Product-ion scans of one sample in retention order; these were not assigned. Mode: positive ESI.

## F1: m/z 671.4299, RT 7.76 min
671.430|100 / 642.424|3 / 623.372|3 / 565.320|3 / 507.275|3 / 449.243|2 / 371.243|2 / 349.296|1 / 348.291|3 / 333.155|2 / 233.178|3 / 186.128|2 / 175.136|3 / 157.130|2 / 133.091|2 / 131.073|2 / 117.095|5 / 103.046|2

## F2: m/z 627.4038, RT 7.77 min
627.404|100 / 598.901|2 / 598.402|3 / 593.352|2 / 591.396|1 / 535.309|1 / 477.268|2 / 419.228|2 / 389.255|1 / 361.185|2 / 331.217|1 / 313.202|1 / 303.145|1 / 233.181|2 / 175.138|3 / 157.108|1 / 117.096|4 / 103.044|1

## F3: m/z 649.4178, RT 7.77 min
649.417|100 / 646.473|1 / 637.374|2 / 620.920|2 / 620.418|2 / 521.298|2 / 471.383|3 / 405.214|2 / 347.171|1 / 335.259|3 / 313.202|1 / 233.179|2 / 175.139|2 / 157.128|1 / 117.097|5 / 103.043|2 / 87.050|1 / 81.037|2

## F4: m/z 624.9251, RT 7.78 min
623.035|25 / 622.030|100 / 621.419|40 / 598.903|57 / 598.403|75 / 593.355|42 / 535.309|32 / 477.272|38 / 419.230|39 / 361.188|31 / 313.201|38 / 233.180|44 / 186.126|27 / 175.136|51 / 157.126|38 / 147.069|30 / 117.096|88 / 103.044|49

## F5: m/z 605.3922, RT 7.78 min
605.390|100 / 603.418|1 / 576.388|1 / 569.377|1 / 549.327|2 / 491.283|1 / 433.241|2 / 389.256|1 / 375.204|2 / 313.204|1 / 233.177|1 / 175.136|2 / 165.095|5 / 157.128|1 / 157.106|1 / 117.097|3 / 103.045|3 / 99.086|1

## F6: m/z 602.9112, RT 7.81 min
601.357|24 / 599.907|25 / 599.403|58 / 576.884|27 / 576.386|75 / 549.322|39 / 491.285|27 / 433.239|38 / 375.197|45 / 317.158|23 / 233.180|26 / 175.136|40 / 161.085|33 / 157.126|25 / 157.109|22 / 131.077|22 / 117.096|100 / 103.043|38

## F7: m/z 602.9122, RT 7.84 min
601.367|36 / 600.368|43 / 599.903|33 / 599.404|73 / 576.879|41 / 576.394|44 / 543.022|39 / 491.282|80 / 433.244|69 / 389.253|43 / 375.202|61 / 313.205|34 / 233.179|34 / 175.137|66 / 165.095|42 / 161.084|54 / 117.096|100 / 103.043|41

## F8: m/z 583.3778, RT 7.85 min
583.376|100 / 555.384|1 / 554.876|3 / 554.370|5 / 547.365|1 / 505.301|1 / 447.254|1 / 389.214|1 / 339.295|1 / 331.180|1 / 233.179|1 / 215.148|1 / 175.137|2 / 131.076|1 / 117.097|3 / 117.061|1 / 99.085|2 / 87.051|1

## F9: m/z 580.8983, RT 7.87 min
579.382|29 / 577.886|21 / 577.396|23 / 563.335|33 / 555.380|30 / 554.878|52 / 554.375|100 / 505.306|47 / 447.258|41 / 389.254|25 / 389.216|28 / 331.178|28 / 233.183|32 / 175.139|32 / 131.077|27 / 117.095|55 / 99.085|30 / 87.050|31

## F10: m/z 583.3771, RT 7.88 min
583.377|100 / 563.342|2 / 555.374|1 / 554.876|4 / 554.374|7 / 545.377|1 / 505.296|2 / 447.259|4 / 389.256|2 / 389.218|1 / 339.290|1 / 331.213|1 / 331.174|2 / 313.201|1 / 255.158|1 / 186.129|1 / 175.138|2 / 117.097|2

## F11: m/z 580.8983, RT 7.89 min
577.382|28 / 563.342|25 / 555.380|35 / 554.877|56 / 554.371|100 / 505.297|64 / 447.259|48 / 429.287|18 / 390.218|21 / 389.253|28 / 389.213|41 / 331.176|35 / 175.136|67 / 175.101|29 / 157.124|25 / 117.096|62 / 117.059|20 / 87.050|33

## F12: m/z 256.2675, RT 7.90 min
256.267|100 / 252.953|4 / 116.113|8 / 102.097|16 / 88.081|12 / 81.075|5

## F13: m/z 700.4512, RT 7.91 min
700.452|100 / 681.404|1 / 671.456|2 / 664.432|1 / 623.362|1 / 565.322|1 / 507.276|1 / 449.242|1 / 391.198|2 / 389.254|2 / 333.154|1 / 313.204|2 / 233.177|2 / 175.138|3 / 157.125|1 / 157.107|2 / 117.097|5 / 99.088|1

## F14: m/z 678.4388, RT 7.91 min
678.437|100 / 676.439|2 / 649.928|1 / 649.435|2 / 643.442|1 / 642.431|2 / 637.373|1 / 521.299|1 / 429.277|1 / 405.218|1 / 389.253|2 / 331.212|1 / 233.180|2 / 175.137|4 / 157.125|1 / 131.076|3 / 117.097|6 / 103.045|1

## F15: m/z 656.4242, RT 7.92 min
656.423|100 / 651.394|2 / 627.425|1 / 621.415|2 / 620.917|2 / 620.415|4 / 593.349|1 / 535.312|1 / 419.229|1 / 389.255|2 / 371.247|1 / 361.183|2 / 233.178|2 / 175.137|4 / 157.128|2 / 131.075|4 / 117.097|5 / 103.045|1

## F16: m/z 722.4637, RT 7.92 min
722.463|100 / 693.968|2 / 693.463|2 / 668.382|2 / 667.381|2 / 609.345|2 / 551.309|2 / 493.263|2 / 389.257|2 / 313.204|2 / 233.180|3 / 186.130|2 / 175.136|4 / 157.129|2 / 157.108|2 / 133.091|2 / 117.096|5 / 99.085|2

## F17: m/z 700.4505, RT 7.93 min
700.451|100 / 681.404|2 / 671.950|2 / 671.450|3 / 623.362|2 / 565.321|2 / 507.280|2 / 449.238|2 / 447.296|1 / 391.195|2 / 333.153|2 / 313.203|2 / 233.176|2 / 186.128|2 / 175.136|3 / 117.096|4 / 115.078|1 / 103.044|3

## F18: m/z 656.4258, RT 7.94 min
656.423|100 / 651.391|2 / 627.423|2 / 621.416|1 / 620.400|1 / 593.349|2 / 535.316|1 / 477.274|2 / 419.229|2 / 389.255|1 / 361.187|2 / 303.145|2 / 233.177|1 / 175.137|4 / 157.129|1 / 131.076|1 / 117.096|4 / 108.093|2

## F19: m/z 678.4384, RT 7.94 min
678.437|100 / 649.437|1 / 637.381|2 / 579.337|2 / 521.290|1 / 447.295|2 / 405.211|1 / 389.251|1 / 347.170|1 / 313.203|2 / 255.159|1 / 233.180|2 / 186.128|2 / 175.138|4 / 157.108|2 / 117.096|7 / 103.045|2 / 87.050|2

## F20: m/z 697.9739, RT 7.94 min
695.469|26 / 694.970|59 / 694.468|100 / 693.960|29 / 681.409|26 / 671.952|19 / 671.445|17 / 623.358|25 / 565.325|19 / 507.288|23 / 449.239|19 / 233.176|28 / 186.130|21 / 175.137|54 / 157.128|19 / 157.108|20 / 117.096|97 / 103.045|24

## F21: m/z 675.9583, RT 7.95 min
672.954|36 / 672.453|72 / 649.434|43 / 638.383|31 / 637.375|31 / 579.335|35 / 521.298|41 / 405.212|35 / 389.256|31 / 313.201|27 / 233.180|60 / 186.128|31 / 175.137|93 / 157.130|44 / 157.108|33 / 117.096|100 / 115.081|29 / 103.045|36

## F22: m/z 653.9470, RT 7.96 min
652.394|19 / 651.395|30 / 627.922|22 / 627.425|33 / 593.349|24 / 535.313|23 / 477.264|25 / 419.228|38 / 389.253|28 / 361.185|40 / 313.202|20 / 233.179|27 / 186.128|23 / 175.137|69 / 157.126|30 / 117.097|100 / 103.044|37 / 99.087|26

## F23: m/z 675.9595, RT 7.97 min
672.956|31 / 672.444|75 / 649.437|30 / 637.375|38 / 579.333|31 / 521.290|27 / 463.254|34 / 447.292|27 / 389.253|30 / 347.172|23 / 313.198|31 / 233.178|41 / 186.130|23 / 175.138|89 / 157.129|23 / 157.108|40 / 117.096|100 / 87.050|23

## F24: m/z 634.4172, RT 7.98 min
634.411|100 / 607.367|2 / 605.913|2 / 605.411|1 / 549.321|2 / 491.284|1 / 447.298|1 / 433.242|3 / 375.200|2 / 233.177|2 / 186.129|1 / 175.137|3 / 161.086|1 / 157.109|2 / 117.096|4 / 108.091|2 / 103.045|1 / 87.049|1

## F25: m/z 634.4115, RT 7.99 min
634.411|100 / 607.369|2 / 605.916|1 / 605.409|2 / 491.284|2 / 447.293|1 / 433.243|2 / 389.253|2 / 375.200|2 / 331.213|1 / 313.201|2 / 233.178|1 / 175.137|4 / 157.125|1 / 157.111|2 / 117.096|5 / 103.044|3 / 99.084|1

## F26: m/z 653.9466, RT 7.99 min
652.393|22 / 651.399|39 / 650.431|62 / 627.920|26 / 627.424|34 / 593.352|30 / 535.307|22 / 477.272|37 / 419.225|28 / 389.253|38 / 233.179|29 / 186.129|20 / 175.138|67 / 157.125|23 / 117.096|100 / 115.081|19 / 103.044|40 / 99.085|26

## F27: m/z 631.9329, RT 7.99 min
628.419|31 / 607.366|39 / 605.403|34 / 549.331|30 / 491.284|43 / 447.295|25 / 433.241|50 / 389.249|21 / 375.205|36 / 371.244|21 / 313.200|22 / 233.179|27 / 186.128|22 / 175.137|68 / 157.127|42 / 117.096|100 / 103.045|61 / 99.087|24

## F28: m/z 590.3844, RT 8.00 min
590.384|100 / 587.406|4 / 563.382|3 / 555.880|3 / 555.377|11 / 554.878|31 / 554.375|42 / 533.018|3 / 532.685|3 / 519.312|2 / 505.342|3 / 447.298|3 / 389.254|2 / 233.178|2 / 175.137|2 / 131.075|7 / 117.096|4 / 103.079|2

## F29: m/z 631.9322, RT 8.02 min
628.921|32 / 628.424|57 / 607.361|46 / 605.903|38 / 605.408|36 / 549.321|51 / 433.239|54 / 389.254|27 / 375.202|36 / 331.217|29 / 313.198|41 / 233.178|25 / 175.137|95 / 157.128|36 / 117.095|100 / 115.079|27 / 103.045|35 / 81.039|23

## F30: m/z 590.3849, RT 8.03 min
590.383|100 / 587.414|3 / 563.375|3 / 555.887|4 / 555.377|15 / 554.877|25 / 554.373|34 / 533.354|3 / 532.692|5 / 447.291|5 / 389.244|3 / 277.215|3 / 233.181|3 / 189.115|3 / 175.137|6 / 131.075|12 / 117.095|5 / 87.050|3

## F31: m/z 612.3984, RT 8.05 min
612.397|100 / 584.399|1 / 583.894|3 / 583.397|5 / 563.347|1 / 447.262|2 / 429.279|1 / 389.253|1 / 389.215|1 / 331.209|1 / 279.235|2 / 233.180|2 / 186.129|1 / 175.136|2 / 175.100|1 / 117.097|5 / 117.059|2 / 87.048|1

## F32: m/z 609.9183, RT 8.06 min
608.356|20 / 606.375|22 / 584.403|28 / 583.892|50 / 583.395|93 / 563.346|34 / 506.299|19 / 505.305|30 / 447.295|31 / 447.258|28 / 389.217|33 / 313.204|24 / 233.179|39 / 175.136|100 / 157.111|37 / 117.095|65 / 117.060|35 / 99.085|34

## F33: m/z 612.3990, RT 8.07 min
612.399|100 / 583.898|4 / 583.398|4 / 563.344|2 / 505.303|3 / 447.258|4 / 389.251|2 / 389.216|2 / 371.242|1 / 331.212|1 / 331.168|1 / 313.200|1 / 279.236|1 / 255.164|1 / 175.138|3 / 131.074|1 / 117.096|6 / 117.058|2

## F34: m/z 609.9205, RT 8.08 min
607.412|24 / 583.900|88 / 583.397|100 / 563.344|33 / 505.305|41 / 447.256|59 / 389.252|33 / 389.217|42 / 331.214|24 / 331.177|29 / 325.212|24 / 313.198|32 / 233.180|33 / 175.138|85 / 157.127|37 / 131.075|25 / 117.096|93 / 117.060|52

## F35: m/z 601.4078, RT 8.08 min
599.423|9 / 598.374|5 / 563.340|13 / 562.368|5 / 505.297|14 / 447.258|16 / 389.215|11 / 355.222|10 / 338.214|25 / 337.208|100 / 325.214|10 / 319.201|20 / 175.133|7 / 175.102|8 / 117.096|20 / 117.058|11 / 99.086|8 / 87.049|5

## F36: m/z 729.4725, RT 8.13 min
729.472|100 / 681.406|2 / 623.362|2 / 565.324|2 / 507.279|2 / 449.235|2 / 447.296|2 / 389.253|2 / 331.212|2 / 313.202|3 / 255.160|2 / 233.180|5 / 186.128|3 / 175.137|5 / 157.110|3 / 117.096|9 / 108.092|3 / 99.085|2

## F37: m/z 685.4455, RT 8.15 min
685.444|100 / 656.448|1 / 651.396|2 / 593.354|2 / 535.313|2 / 477.267|2 / 447.291|2 / 419.228|2 / 389.252|3 / 331.210|1 / 313.200|2 / 233.178|4 / 186.128|2 / 175.137|6 / 157.126|2 / 117.096|6 / 103.045|2 / 99.086|1

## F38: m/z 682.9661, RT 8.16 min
679.459|34 / 656.444|39 / 651.394|45 / 593.349|26 / 535.310|38 / 477.272|37 / 447.295|30 / 419.226|41 / 389.249|30 / 361.182|29 / 233.179|45 / 186.128|38 / 175.137|100 / 157.127|42 / 117.096|93 / 115.079|29 / 103.044|51 / 99.086|24

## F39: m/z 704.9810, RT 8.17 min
701.972|25 / 701.468|70 / 695.422|27 / 678.457|25 / 637.375|31 / 579.337|31 / 521.297|22 / 463.253|22 / 405.210|24 / 389.251|23 / 347.167|25 / 313.199|29 / 233.178|37 / 186.128|32 / 175.138|64 / 157.109|22 / 117.096|100 / 103.045|39

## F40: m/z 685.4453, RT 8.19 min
685.445|100 / 651.392|2 / 593.347|2 / 535.305|3 / 477.268|2 / 447.296|2 / 419.227|2 / 389.255|3 / 371.244|2 / 361.185|2 / 313.202|2 / 233.179|2 / 186.127|2 / 175.136|4 / 157.107|2 / 117.095|5 / 103.045|2 / 99.085|1

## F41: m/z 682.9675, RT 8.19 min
679.466|47 / 656.438|37 / 651.394|45 / 593.354|39 / 535.308|25 / 477.265|38 / 447.288|25 / 419.225|33 / 389.251|32 / 361.186|32 / 313.203|26 / 233.177|42 / 175.137|72 / 157.110|25 / 117.096|100 / 103.045|36 / 99.087|37 / 87.049|28

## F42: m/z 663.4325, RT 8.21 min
663.432|100 / 661.465|1 / 634.423|1 / 607.364|4 / 549.324|3 / 491.283|2 / 447.296|1 / 433.242|3 / 389.254|3 / 375.201|2 / 233.179|2 / 186.130|2 / 175.138|2 / 157.127|2 / 157.107|2 / 117.096|5 / 103.044|2 / 99.087|2

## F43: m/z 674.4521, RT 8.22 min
671.924|43 / 671.419|100 / 670.922|70 / 651.392|23 / 637.410|27 / 593.350|34 / 579.375|25 / 535.311|26 / 477.264|20 / 361.183|22 / 233.178|22 / 175.136|32 / 157.126|34 / 117.096|90 / 115.080|40 / 103.043|25 / 99.084|26 / 87.051|34

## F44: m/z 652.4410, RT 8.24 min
650.744|29 / 650.434|31 / 650.081|60 / 649.408|100 / 648.927|32 / 619.392|36 / 608.362|29 / 607.367|63 / 549.323|31 / 433.235|42 / 389.254|32 / 337.276|34 / 175.136|70 / 157.127|50 / 131.077|34 / 117.096|88 / 103.045|35 / 99.086|39

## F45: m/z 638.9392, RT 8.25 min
635.941|26 / 635.427|38 / 621.382|33 / 612.916|69 / 612.420|68 / 581.712|26 / 563.342|29 / 505.290|32 / 447.293|33 / 447.255|37 / 389.255|37 / 389.217|44 / 233.178|28 / 175.136|68 / 117.096|100 / 117.060|28 / 99.084|24 / 87.050|34

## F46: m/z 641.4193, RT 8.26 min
641.417|100 / 621.387|2 / 613.418|1 / 612.914|2 / 612.412|4 / 564.354|1 / 563.344|2 / 505.302|3 / 447.263|3 / 389.251|2 / 389.218|3 / 331.175|1 / 233.179|2 / 175.138|3 / 157.127|1 / 117.096|5 / 117.059|2 / 99.085|2

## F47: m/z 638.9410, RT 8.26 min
635.729|30 / 635.427|60 / 621.383|52 / 613.413|38 / 612.919|50 / 612.415|87 / 563.344|32 / 505.298|49 / 447.265|52 / 389.251|39 / 389.220|46 / 331.178|30 / 313.203|47 / 175.136|83 / 175.100|30 / 117.096|100 / 117.061|42 / 99.085|31

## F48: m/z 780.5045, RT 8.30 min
780.505|100 / 725.432|4 / 667.382|3 / 609.342|3 / 551.301|3 / 493.265|2 / 447.293|4 / 435.225|3 / 389.254|3 / 377.180|3 / 233.179|3 / 215.148|2 / 186.128|3 / 175.137|7 / 157.127|4 / 157.108|3 / 117.096|9 / 99.086|3

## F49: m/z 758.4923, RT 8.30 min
758.491|100 / 739.443|4 / 681.403|2 / 623.363|2 / 565.315|3 / 507.280|3 / 505.334|2 / 449.239|2 / 447.298|4 / 389.253|3 / 333.156|2 / 313.203|2 / 233.178|4 / 186.128|3 / 175.136|7 / 157.126|3 / 157.110|2 / 117.095|7

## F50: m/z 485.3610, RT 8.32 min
485.363|100 / 483.381|10

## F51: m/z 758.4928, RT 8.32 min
758.491|100 / 739.443|4 / 681.404|3 / 623.358|4 / 565.321|2 / 449.239|2 / 447.292|2 / 389.257|3 / 333.154|2 / 331.211|2 / 313.204|3 / 233.179|3 / 186.128|5 / 175.138|7 / 157.126|3 / 157.107|3 / 117.096|8 / 99.085|2

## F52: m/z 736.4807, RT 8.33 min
736.478|100 / 695.418|3 / 637.376|2 / 579.336|3 / 521.293|2 / 505.333|3 / 447.295|3 / 405.210|2 / 389.252|3 / 347.170|2 / 313.200|2 / 233.179|3 / 186.126|2 / 175.136|7 / 157.108|2 / 117.096|6 / 115.081|2 / 99.086|2

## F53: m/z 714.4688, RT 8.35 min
714.466|100 / 709.435|3 / 651.393|2 / 593.349|2 / 535.311|2 / 477.270|2 / 447.295|2 / 419.229|2 / 389.256|3 / 331.211|1 / 233.180|2 / 205.111|2 / 186.129|2 / 175.137|3 / 157.127|2 / 157.108|2 / 117.096|6 / 103.044|2

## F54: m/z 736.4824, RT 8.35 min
736.479|100 / 695.419|3 / 637.378|2 / 579.335|4 / 521.293|2 / 505.337|3 / 447.295|4 / 405.210|3 / 389.251|3 / 347.170|2 / 331.213|3 / 215.149|2 / 186.128|4 / 175.138|6 / 157.126|3 / 157.108|2 / 117.097|7 / 99.086|3

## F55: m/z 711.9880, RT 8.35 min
709.438|53 / 708.474|29 / 651.401|33 / 593.350|31 / 535.307|28 / 447.296|26 / 419.226|32 / 389.249|30 / 361.188|35 / 233.179|38 / 186.128|33 / 175.137|98 / 157.108|45 / 147.070|26 / 117.096|100 / 115.080|30 / 108.091|24 / 87.050|26

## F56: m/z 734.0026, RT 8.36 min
730.997|28 / 730.491|72 / 695.420|22 / 637.380|23 / 521.290|28 / 505.336|32 / 447.294|40 / 389.255|40 / 347.169|26 / 233.179|49 / 186.129|56 / 175.136|67 / 157.125|43 / 157.110|29 / 117.097|100 / 115.079|28 / 103.044|26 / 87.050|23

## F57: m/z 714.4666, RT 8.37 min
714.467|100 / 709.440|2 / 651.397|3 / 593.350|3 / 535.311|2 / 477.268|3 / 447.292|2 / 419.231|2 / 389.255|2 / 361.187|2 / 313.201|2 / 233.180|3 / 186.128|3 / 175.137|5 / 157.108|2 / 117.096|5 / 115.082|2 / 103.045|2

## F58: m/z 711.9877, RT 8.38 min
709.441|63 / 708.978|26 / 708.798|35 / 708.474|43 / 651.396|52 / 593.349|31 / 535.312|29 / 505.338|25 / 477.268|31 / 447.290|36 / 419.230|36 / 389.254|49 / 233.180|34 / 205.112|27 / 186.127|33 / 175.137|83 / 157.109|34 / 117.096|100

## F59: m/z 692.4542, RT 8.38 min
692.453|100 / 665.411|2 / 607.366|2 / 549.330|3 / 491.291|2 / 447.287|2 / 433.244|3 / 389.254|2 / 375.203|2 / 313.202|2 / 233.178|2 / 186.128|2 / 175.137|3 / 157.124|2 / 157.108|2 / 117.097|6 / 115.079|2 / 103.044|2

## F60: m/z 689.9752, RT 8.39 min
665.408|39 / 663.444|26 / 607.370|48 / 549.328|30 / 491.284|38 / 447.292|41 / 433.241|56 / 389.251|34 / 375.202|37 / 331.212|27 / 313.202|32 / 233.178|50 / 186.128|28 / 175.137|100 / 157.126|38 / 117.096|96 / 108.091|38 / 103.043|33

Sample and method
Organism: Mus musculus
MS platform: impact
Time: day 7 post-infection
Health: healthy
Extract: 50% methanol
Latitude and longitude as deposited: 32.84 N, 117.26 W
Method: LC-MS C18 positive ESI, maXis Impact
Infection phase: post
Material: feces
Treatment: uninfected control
Keywords: Chagas, fecal, Trypanosoma cruzi
